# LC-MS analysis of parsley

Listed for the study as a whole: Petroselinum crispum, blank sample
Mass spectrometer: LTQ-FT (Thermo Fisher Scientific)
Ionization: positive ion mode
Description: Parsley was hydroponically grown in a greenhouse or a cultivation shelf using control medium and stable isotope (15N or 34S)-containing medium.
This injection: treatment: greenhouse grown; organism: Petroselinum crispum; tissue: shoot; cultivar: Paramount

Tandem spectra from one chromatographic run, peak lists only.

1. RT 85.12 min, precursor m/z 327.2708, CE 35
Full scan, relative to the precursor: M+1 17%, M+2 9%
123.058 4
144.898 4
167.156 3
174.999 5
176.928 3
182.935 3
197.032 6
219.224 4
229.165 3
237.236 5
241.027 3
250.935 18
252.941 20
255.116 17
269.322 3
283.259 7
287.932 3
293.228 6
297.243 3
309.258 3
311.194 100
314.741 4

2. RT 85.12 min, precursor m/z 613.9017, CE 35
275.189 12
311.251 24
323.322 14
325.357 12
351.309 22
371.454 29
383.045 14
425.182 14
427.252 14
430.413 14
442.991 12
449.127 15
466.435 13
511.477 20
525.480 37
553.380 12
565.898 12
568.193 17
574.357 16
581.540 13
595.409 100
596.322 21

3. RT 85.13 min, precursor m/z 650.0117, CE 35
271.072 100
271.965 12
301.211 10
323.096 19
407.289 18
432.120 10
433.227 12
435.524 13
459.443 13
519.254 12
547.183 10
589.441 15
592.184 11
593.564 18
603.335 11
608.516 10
613.552 21
614.756 22
617.596 11
630.859 11
631.572 61
632.554 45

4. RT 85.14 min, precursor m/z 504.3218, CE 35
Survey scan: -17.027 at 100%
190.113 2
207.163 6
251.158 8
262.248 2
270.887 2
295.341 1
296.266 1
306.711 1
376.880 2
391.306 1
395.153 2
399.462 2
409.081 3
414.115 2
419.492 1
429.354 2
441.383 1
462.427 2
468.766 29
485.314 4
486.652 23
487.315 100

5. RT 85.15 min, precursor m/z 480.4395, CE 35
181.085 11
205.161 12
249.102 8
277.080 11
284.845 11
291.068 11
296.854 10
318.336 16
339.296 45
349.121 9
364.012 15
378.236 11
395.093 13
396.146 8
417.169 9
418.445 11
420.346 13
422.377 10
435.264 11
462.361 100
463.253 27
465.139 13

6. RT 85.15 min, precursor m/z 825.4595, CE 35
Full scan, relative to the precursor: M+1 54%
395.297 23
397.342 51
419.354 45
432.330 29
483.319 48
563.247 24
568.390 33
577.298 18
611.796 27
627.516 36
640.710 21
655.586 63
663.167 19
677.489 21
707.617 48
711.552 34
737.805 58
751.384 55
753.032 40
777.752 30
789.369 32
807.818 100

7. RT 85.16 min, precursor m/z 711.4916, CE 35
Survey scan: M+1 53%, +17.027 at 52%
422.872 3
443.439 2
463.174 2
465.234 3
467.523 3
473.331 2
508.664 2
509.299 3
525.295 2
539.361 2
563.381 3
581.345 4
599.448 100
610.401 1
621.699 2
637.442 2
641.642 3
651.247 3
675.012 4
676.067 3
692.848 4
693.566 6

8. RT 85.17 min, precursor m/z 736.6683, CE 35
252.964 22
270.947 44
308.359 16
363.186 23
435.264 40
451.831 26
475.445 15
491.331 22
492.537 22
502.563 16
513.040 29
517.176 17
553.068 22
572.236 15
577.479 18
592.457 17
663.660 23
678.493 30
692.511 22
700.134 31
718.810 73
719.524 100

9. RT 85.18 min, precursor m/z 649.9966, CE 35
239.086 19
271.217 100
331.390 16
431.419 16
516.735 19
533.361 16
535.285 17
549.517 23
550.295 21
559.891 19
575.306 27
587.262 20
589.461 35
593.394 47
594.355 22
606.245 20
613.442 40
614.476 16
615.334 22
620.068 28
631.389 55
632.190 27

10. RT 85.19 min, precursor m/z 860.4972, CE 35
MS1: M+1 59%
319.195 7
323.210 8
484.153 8
501.029 15
501.858 38
502.494 100
507.275 9
516.712 16
549.156 12
557.375 11
569.547 9
573.531 13
579.456 8
583.734 8
609.394 7
610.411 8
628.467 12
634.261 14
645.401 22
646.562 57
655.603 8
839.520 7

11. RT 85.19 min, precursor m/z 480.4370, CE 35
184.874 5
251.257 6
274.104 9
280.768 18
296.110 10
310.304 9
312.343 4
326.170 6
352.261 14
376.318 7
382.291 6
398.234 5
410.064 5
420.486 15
423.379 6
431.353 5
432.426 10
438.806 7
439.696 6
444.382 24
462.313 100
463.174 50

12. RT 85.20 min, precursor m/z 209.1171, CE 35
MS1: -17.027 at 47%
121.072 1
149.107 2
151.055 1
161.967 1
168.005 42
177.074 7
178.066 1
181.075 14
191.106 3
194.031 100

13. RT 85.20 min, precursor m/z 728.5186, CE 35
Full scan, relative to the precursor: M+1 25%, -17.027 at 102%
285.093 20
303.881 18
335.383 15
419.170 12
430.315 13
457.255 16
465.277 22
474.503 16
479.061 12
508.825 14
512.250 10
531.555 15
533.296 16
545.488 10
547.376 16
598.454 13
599.544 63
643.319 15
692.253 11
695.597 16
710.299 61
711.511 100

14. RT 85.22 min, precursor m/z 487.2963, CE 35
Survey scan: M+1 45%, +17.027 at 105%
251.056 1
264.939 1
292.984 1
297.185 1
299.141 1
323.336 1
327.192 3
357.298 1
375.189 40
396.428 1
411.316 1
419.145 18
426.997 1
427.785 1
431.182 100
441.494 2
449.183 1
451.244 2
469.380 5

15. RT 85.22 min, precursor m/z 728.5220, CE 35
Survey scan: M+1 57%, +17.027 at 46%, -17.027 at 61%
335.177 16
372.138 12
414.467 13
437.401 12
441.305 22
505.176 13
531.336 60
533.441 24
546.268 13
563.933 11
566.630 30
594.867 21
599.490 87
654.481 33
668.333 40
682.820 33
692.255 23
693.400 13
709.631 20
711.252 100
712.582 23
713.484 16

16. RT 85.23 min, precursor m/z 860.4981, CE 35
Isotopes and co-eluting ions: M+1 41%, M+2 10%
414.266 20
445.360 11
465.210 10
501.424 80
502.413 100
543.041 22
608.113 17
628.249 13
644.989 10
646.287 26
664.187 23
683.080 14
693.653 11
696.361 16
713.188 21
727.502 15
793.062 20
799.798 13
808.163 12
815.535 13
817.728 14
826.159 26

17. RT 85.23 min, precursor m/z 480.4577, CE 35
251.082 8
264.302 8
300.323 12
309.101 8
316.301 13
325.085 19
339.301 54
354.217 13
356.265 7
406.306 23
407.325 9
420.329 19
422.240 30
423.357 20
434.015 30
435.029 9
436.696 9
439.207 9
444.426 16
462.126 100
463.212 32
471.702 6

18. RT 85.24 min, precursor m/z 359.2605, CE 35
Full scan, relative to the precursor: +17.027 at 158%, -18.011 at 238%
121.091 2
135.161 3
179.017 3
195.941 3
229.281 2
230.925 3
234.808 2
241.191 2
247.219 4
251.128 8
253.166 2
265.065 3
286.212 2
301.095 6
314.690 6
317.956 4
322.988 3
327.256 2
329.738 2
333.729 2
341.215 100
342.024 3

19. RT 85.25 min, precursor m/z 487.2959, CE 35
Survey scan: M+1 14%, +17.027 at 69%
217.213 1
237.299 1
269.339 1
323.168 1
354.968 1
375.252 35
399.221 1
413.167 2
419.193 8
431.225 100
469.064 4
470.406 2

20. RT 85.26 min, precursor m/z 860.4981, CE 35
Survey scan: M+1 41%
261.235 9
329.397 18
430.364 12
443.145 23
501.264 34
502.331 100
573.512 11
577.303 16
587.534 10
617.308 17
643.315 10
644.982 31
646.377 93
699.230 17
714.917 9
773.223 13
793.805 22
803.574 21
817.695 17
825.615 15
826.356 18
843.097 32

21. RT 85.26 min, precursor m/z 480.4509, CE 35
251.161 6
295.295 5
314.152 5
315.230 4
316.365 5
339.328 64
352.167 4
363.289 4
374.043 5
391.235 5
392.124 8
393.270 4
417.077 5
420.163 4
422.519 6
438.010 4
448.292 4
449.242 4
451.520 6
462.249 100
463.119 29
471.415 5

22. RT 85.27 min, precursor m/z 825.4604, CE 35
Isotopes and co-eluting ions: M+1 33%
286.226 100
304.165 77
435.344 36
472.524 43
481.382 50
519.347 30
545.147 56
603.190 38
619.649 35
636.054 34
637.383 82
661.379 52
663.350 42
667.311 59
669.145 30
707.471 48
721.692 55
727.186 37
781.049 57
781.917 34
789.197 36
807.412 78

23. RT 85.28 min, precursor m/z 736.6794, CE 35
271.106 38
307.106 15
350.096 15
377.297 19
382.445 21
412.133 15
491.377 48
494.947 16
503.471 15
510.363 33
538.417 20
551.149 14
593.598 19
605.254 20
607.052 25
651.419 14
663.373 29
675.797 18
678.219 23
701.243 16
718.293 35
719.405 100

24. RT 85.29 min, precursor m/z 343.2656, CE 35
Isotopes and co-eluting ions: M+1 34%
108.989 2
110.959 1
120.974 2
131.041 2
135.051 1
149.061 3
163.024 3
175.001 2
177.060 9
185.064 2
203.152 2
207.084 2
221.111 4
227.131 4
243.234 4
245.051 14
246.842 2
259.322 3
269.071 2
287.265 3
307.310 9
325.197 100

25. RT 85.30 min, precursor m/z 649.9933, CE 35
271.055 96
272.030 13
325.226 16
389.172 19
421.359 17
444.350 21
453.361 13
477.345 18
497.384 20
511.377 22
520.221 19
537.376 21
559.098 21
561.957 14
587.537 14
589.406 47
591.277 18
593.389 39
607.594 14
617.539 24
631.359 100
632.570 69

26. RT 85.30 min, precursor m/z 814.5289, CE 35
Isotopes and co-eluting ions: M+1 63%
315.230 23
424.236 45
447.430 29
471.163 38
480.347 56
548.236 21
554.610 23
573.712 51
585.403 20
624.398 30
634.527 44
640.390 38
649.318 31
652.064 38
658.245 42
682.230 35
740.584 28
769.527 34
778.464 44
780.553 37
782.559 56
796.542 100

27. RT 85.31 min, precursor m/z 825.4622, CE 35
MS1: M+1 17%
311.087 33
411.260 40
423.330 46
457.417 49
479.447 45
519.244 36
547.344 33
553.466 40
585.382 34
608.570 79
635.429 32
663.236 57
673.553 32
691.314 67
694.985 76
707.338 59
737.394 76
753.350 100
781.301 56
784.119 64
797.864 31
807.529 53

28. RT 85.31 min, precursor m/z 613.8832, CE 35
205.133 23
267.177 20
291.746 22
293.271 52
308.988 27
311.227 44
323.387 35
335.356 28
337.168 24
343.300 21
399.741 22
481.271 48
483.325 32
523.255 31
525.105 53
539.291 21
553.336 35
578.166 20
581.185 35
595.408 100
596.322 27
604.350 30

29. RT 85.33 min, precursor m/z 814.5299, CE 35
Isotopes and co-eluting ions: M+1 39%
329.105 23
369.336 22
393.209 25
455.267 21
459.437 30
485.355 43
505.337 47
511.585 41
532.160 30
538.059 20
634.439 60
650.478 22
651.744 81
652.617 24
669.560 31
670.495 29
678.488 28
680.397 24
740.426 38
757.564 36
778.745 37
796.266 100

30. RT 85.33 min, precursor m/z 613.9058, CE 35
196.975 18
254.957 23
305.357 24
347.252 28
349.197 20
366.176 25
382.135 20
420.308 24
425.225 37
441.372 43
442.310 19
454.174 18
467.153 21
483.224 60
525.182 25
527.509 19
539.467 47
567.328 18
577.130 27
578.094 43
595.344 100
596.204 75
